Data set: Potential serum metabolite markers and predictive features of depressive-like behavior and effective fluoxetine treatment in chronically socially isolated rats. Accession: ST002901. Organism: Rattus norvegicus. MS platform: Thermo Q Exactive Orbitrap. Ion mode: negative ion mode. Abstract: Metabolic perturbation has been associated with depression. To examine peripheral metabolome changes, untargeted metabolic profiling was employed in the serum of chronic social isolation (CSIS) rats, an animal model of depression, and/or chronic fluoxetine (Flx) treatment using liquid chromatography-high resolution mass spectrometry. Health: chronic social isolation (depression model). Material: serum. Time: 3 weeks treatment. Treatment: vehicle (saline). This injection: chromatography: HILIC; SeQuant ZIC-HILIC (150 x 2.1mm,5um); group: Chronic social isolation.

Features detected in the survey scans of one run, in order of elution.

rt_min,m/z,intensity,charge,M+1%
8.63,162.8950,4.5e4,-,-
8.63,338.0895,3.7e4,-,-
8.63,292.1401,3.0e4,-,-
8.63,125.0256,2.7e4,-,-
8.63,137.9878,2.6e4,-,-
8.63,232.0465,2.5e4,-,-
8.63,277.0506,2.5e4,-,-
8.63,173.0463,2.4e4,-,-
8.63,345.1037,2.3e4,-,-
8.63,78.9862,2.2e4,-,-
8.63,163.0258,1.8e4,-,-
8.63,203.9373,1.8e4,-,-
8.63,165.0201,1.7e4,-,-
8.63,362.8753,1.7e4,-,-
8.63,193.0723,1.6e4,-,-
8.69,92.0351,4.4e5,-,-
8.69,75.0089,3.5e5,-,-
8.69,231.9319,3.1e5,-,-
8.69,175.0256,2.4e5,-,-
8.69,86.0001,2.3e5,-,-
8.69,225.0247,2.0e5,-,-
8.69,116.9085,1.7e5,-,-
8.69,157.0497,6.2e4,-,-
8.69,96.0100,5.7e4,-,-
8.69,130.9312,3.8e4,-,-
8.69,135.0366,3.4e4,-,-
8.69,103.0047,3.2e4,-,-
8.69,135.9721,3.0e4,-,-
8.69,173.0827,2.7e4,-,-
8.69,265.1479,2.7e4,-,-
8.69,232.9320,2.7e4,-,-
8.69,117.9300,2.1e4,-,-
8.69,115.0049,1.9e4,-,-
8.69,114.0210,1.9e4,-,-
8.69,311.1687,1.6e4,-,-
8.69,110.0261,1.6e4,-,-
8.69,115.0161,1.3e4,-,-
8.69,171.1037,1.1e4,-,-
8.74,315.0932,2.0e5,-,-
8.74,147.0310,1.7e5,-,-
8.74,175.0368,1.1e5,-,-
8.74,293.0490,4.6e4,-,-
8.74,94.9728,1.4e4,-,-
8.80,300.0393,2.8e5,-,-
8.80,178.8812,8.1e4,-,-
8.80,132.0315,8.1e4,-,-
8.80,497.0760,6.1e4,-,-
8.80,227.1406,4.5e4,-,-
8.80,130.0602,3.1e4,-,-
8.80,98.0257,1.7e4,-,-
8.86,855.6606,4.3e5,1,54
8.86,276.0174,2.9e5,1,10
8.86,829.6446,1.9e5,-,-
8.86,831.6597,1.2e5,1,45
8.86,182.9976,1.0e5,-,-
8.86,220.0831,6.3e4,-,-
8.86,843.6609,6.3e4,-,-
8.86,845.6750,4.5e4,-,-
8.86,131.0474,2.3e4,-,-
8.86,102.0288,1.7e4,-,-
8.91,124.0164,2.5e5,-,-
8.91,775.5975,2.4e5,-,-
8.91,773.5816,1.6e5,-,-
8.91,791.5938,1.0e5,-,-
8.97,516.2672,4.0e5,-,-
8.97,687.5372,2.5e5,-,-
8.97,733.5506,2.5e5,-,-
8.97,381.1877,8.6e4,-,-
8.97,172.9933,6.7e4,-,-
8.97,198.0236,6.0e4,-,-
8.97,143.0710,5.2e4,-,-
9.02,152.9874,2.9e5,-,-
9.02,180.0344,1.7e5,-,-
9.02,378.2413,1.6e5,-,-
9.02,342.9573,6.8e4,-,-
9.02,89.0297,6.7e4,-,-
9.02,192.0522,5.5e4,-,-
9.02,89.0470,5.2e4,-,-
9.02,162.9835,4.3e4,-,-
9.02,92.9755,3.5e4,-,-
9.02,258.0565,3.2e4,-,-
9.02,146.0469,2.4e4,-,-
9.08,632.3579,2.6e5,-,-
9.08,748.4260,2.1e5,-,-
9.08,283.2638,1.2e5,-,-
9.08,256.0595,8.4e4,-,-
9.08,158.0468,7.3e4,-,-
9.08,155.8753,6.6e4,-,-
9.08,144.0677,4.7e4,-,-
9.08,114.0573,4.1e4,-,-
9.08,194.0830,2.2e4,-,-
9.13,612.3877,3.3e5,-,-
9.13,63.1526,2.7e5,-,-
9.13,266.0880,2.5e5,-,-
9.13,142.0935,1.3e5,-,-
9.13,586.3160,1.3e5,-,-
9.19,562.3158,2.6e5,-,-
9.19,608.3576,1.9e5,-,-
9.19,552.3317,1.4e5,-,-
9.19,494.3256,1.3e5,-,-
